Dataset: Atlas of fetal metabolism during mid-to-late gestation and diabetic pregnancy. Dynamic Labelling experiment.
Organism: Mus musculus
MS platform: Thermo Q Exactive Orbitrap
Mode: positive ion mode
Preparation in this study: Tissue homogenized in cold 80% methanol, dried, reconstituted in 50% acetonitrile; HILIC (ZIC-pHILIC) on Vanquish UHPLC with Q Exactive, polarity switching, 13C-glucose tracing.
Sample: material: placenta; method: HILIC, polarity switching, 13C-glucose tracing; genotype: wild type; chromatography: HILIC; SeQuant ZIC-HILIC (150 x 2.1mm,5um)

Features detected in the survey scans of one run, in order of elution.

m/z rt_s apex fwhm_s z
276.1946 309 4.5e4 52 -
217.0675 309 4.1e4 20 -
147.0470 309 3.9e4 13 -
212.0831 309 3.2e4 13 -
172.1155 309 2.8e4 52 -
365.2052 309 2.7e4 52 -
222.0964 309 2.5e4 16 -
168.0650 309 2.1e4 33 -
678.2870 309 1.7e4 13 -
220.1170 309 1.2e4 36 -
228.0058 309 1.2e4 20 -
202.0421 309 1.2e4 13 -
194.1017 309 1.1e4 13 -
280.2622 309 1.1e4 46 -
243.1076 309 9.8e3 16 -
204.0860 313 8.3e4 26 -
88.0760 313 8.0e4 19 -
260.0520 313 6.7e4 33 1
233.0414 313 6.3e4 23 -
244.0919 313 5.8e4 23 -
186.0754 313 4.8e4 26 -
84.9115 313 4.4e4 55 -
144.9817 313 3.8e4 26 -
244.0781 313 3.2e4 23 -
109.0761 313 3.0e4 16 -
213.0936 313 2.6e4 42 -
171.0894 313 2.4e4 16 -
266.0736 313 2.3e4 16 -
162.0496 313 2.2e4 16 -
126.1023 313 2.0e4 13 -
146.9251 313 2.0e4 23 -
126.0548 313 1.6e4 30 -
142.0858 313 1.6e4 46 -
186.1230 313 1.6e4 46 -
86.0603 313 1.6e4 46 -
178.0235 313 1.6e4 16 -
292.1740 313 1.6e4 20 -
126.0216 313 1.4e4 20 -
98.0966 313 1.4e4 49 -
183.0427 313 1.4e4 16 -
74.0605 313 1.1e4 46 -
283.2813 313 1.1e4 42 -
236.0718 313 1.1e4 26 -
228.1222 313 1.1e4 26 -
123.0803 313 1.0e4 43 -
295.9978 313 1.0e4 26 -
228.1949 313 1.0e4 46 -
159.0647 313 9.4e3 16 -
80.0498 313 8.7e3 26 -
208.0478 313 7.2e3 13 -
147.0799 313 7.0e3 20 -
141.0542 313 6.7e3 13 -
111.0440 313 6.2e3 30 -
97.0762 313 6.2e3 26 -
167.1060 313 5.4e3 23 -
283.0314 316 2.6e4 16 -
267.0575 316 2.1e4 20 -
230.1376 316 2.0e4 20 -
96.0809 316 1.9e4 16 -
83.0607 316 1.6e4 52 -
193.9974 316 1.4e4 13 -
353.2052 316 1.4e4 46 -
138.9190 316 1.3e4 20 -
168.0684 316 1.1e4 36 -
212.1110 316 1.0e4 16 -
272.0785 316 1.0e4 20 -
132.0652 316 8.3e3 20 -
117.1024 316 6.6e3 17 -
193.0939 316 5.6e3 26 -
113.0709 316 4.9e3 30 -
204.1329 319 5.8e4 29 -
126.0658 319 4.3e4 17 -
786.1606 319 3.8e4 16 1
209.0548 319 1.9e4 20 -
258.1074 319 1.7e4 17 -
298.8122 319 1.1e4 16 -
360.1535 319 8.2e3 13 -
339.3435 319 6.4e3 26 -
146.1170 322 7.2e4 23 -
162.8990 322 4.2e4 26 -
78.9560 322 4.1e4 36 -
180.1013 322 3.2e4 26 -
245.0758 322 2.6e4 20 -
112.1089 322 2.6e4 33 -
302.1584 322 1.8e4 20 -
144.1378 322 1.7e4 23 -
149.0997 322 1.5e4 26 -
111.0553 322 1.3e4 39 -
240.1414 322 1.1e4 36 -
283.1637 322 1.0e4 46 -
186.1483 322 7.8e3 36 -
245.1121 322 6.5e3 23 -
351.1297 322 6.2e3 17 -
168.0763 322 5.9e3 23 -
139.1114 322 5.5e3 26 -
145.1047 326 4.5e4 17 -
178.8728 326 3.1e4 26 -
122.0961 326 1.9e4 33 -
130.0494 326 1.3e4 39 -
261.1795 326 1.1e4 42 -
232.1532 326 8.5e3 23 -
121.1009 326 7.2e3 23 -
218.1095 326 5.1e3 26 -
179.0445 326 5.1e3 17 -
290.1583 329 7.5e4 13 1
204.0275 329 4.2e4 13 -
196.0962 329 3.9e4 23 -
109.1013 329 2.5e4 33 -
190.1067 329 2.2e4 46 -
174.0380 329 2.0e4 20 -
279.0996 329 2.0e4 33 -
99.0555 329 1.4e4 46 -
173.0803 329 1.0e4 36 -
244.1103 329 7.9e3 13 -
142.1222 329 7.4e3 30 -
153.0906 329 5.3e3 30 -
127.0864 329 4.3e3 20 -
257.9917 332 6.6e4 13 -
118.0652 332 5.4e4 13 -
242.0179 332 5.0e4 13 -
278.0637 332 4.8e4 23 -
84.0811 332 3.7e4 26 -
121.0645 332 3.5e4 13 -
95.0606 332 3.3e4 52 -
209.0680 332 2.9e4 46 -
273.0471 332 2.9e4 23 -
226.0442 332 2.1e4 16 -
170.1169 332 2.0e4 46 -
91.0545 332 1.9e4 52 -
198.1230 332 1.9e4 23 -
205.0999 332 1.6e4 33 -
188.0535 332 1.5e4 13 -
200.1208 332 1.5e4 20 -
288.2016 332 1.4e4 20 -
172.1519 332 1.2e4 46 -
152.0468 332 1.2e4 39 -
95.0494 332 1.1e4 16 -
109.0648 332 1.1e4 23 -
371.1114 332 1.1e4 10 -
103.0544 332 1.1e4 16 -
270.1183 332 1.0e4 23 -
445.1365 332 7.9e3 26 -
350.1000 332 7.7e3 23 -
110.0712 332 7.6e3 30 -
290.2675 332 5.7e3 26 -
405.1976 332 5.0e3 20 -
237.1426 336 3.2e4 26 -
204.0084 336 2.5e4 10 -
116.0552 336 2.5e4 26 -
220.0361 336 2.4e4 13 -
149.0262 336 2.3e4 13 -
262.0676 336 1.6e4 26 -
225.0861 336 1.3e4 13 -
110.0601 336 1.1e4 42 -
96.0891 336 8.2e3 42 -
179.1255 336 8.1e3 39 -
228.0527 336 6.5e3 26 -
94.0654 336 5.4e3 33 -
161.0915 339 6.2e4 13 -
71.0689 339 4.6e4 10 -
144.0651 339 3.6e4 22 -
126.0910 339 3.0e4 26 -
227.0783 339 2.8e4 16 -
318.8786 339 2.6e4 13 -
247.1278 339 2.1e4 16 -
215.1382 339 2.0e4 33 -
155.0811 339 1.8e4 23 -
320.8756 339 1.6e4 13 -
199.1798 339 1.6e4 46 -
230.2468 339 7.6e3 43 -
119.0805 342 7.9e4 20 -
229.1173 342 6.6e4 52 1
134.0809 342 6.2e4 16 -
224.1120 342 6.0e4 16 -
327.1567 342 5.4e4 20 -
147.0218 342 4.8e4 13 -
213.0147 342 3.8e4 9 -
104.1071 342 2.5e4 49 -
194.0472 342 2.3e4 13 -
164.9942 342 2.2e4 9 -
80.9482 342 1.9e4 19 -
156.1015 342 1.9e4 23 -
322.7121 342 1.7e4 16 -
230.1321 342 1.3e4 16 -
472.2379 342 1.1e4 16 -
212.9554 342 1.0e4 19 -
217.1174 342 9.4e3 16 -
81.0173 342 8.4e3 46 -
70.0636 342 8.0e3 16 -
239.1475 342 8.0e3 36 -
536.1625 342 6.7e3 29 -
396.6440 342 6.3e3 16 -
154.0259 345 7.3e4 13 -
175.0570 345 7.2e4 13 -
116.0772 345 5.5e4 20 -
138.0545 345 5.4e4 19 -
98.9189 345 4.5e4 16 -
90.0916 345 4.2e4 55 -
140.0677 345 2.8e4 9 -
306.0793 345 2.7e4 13 -
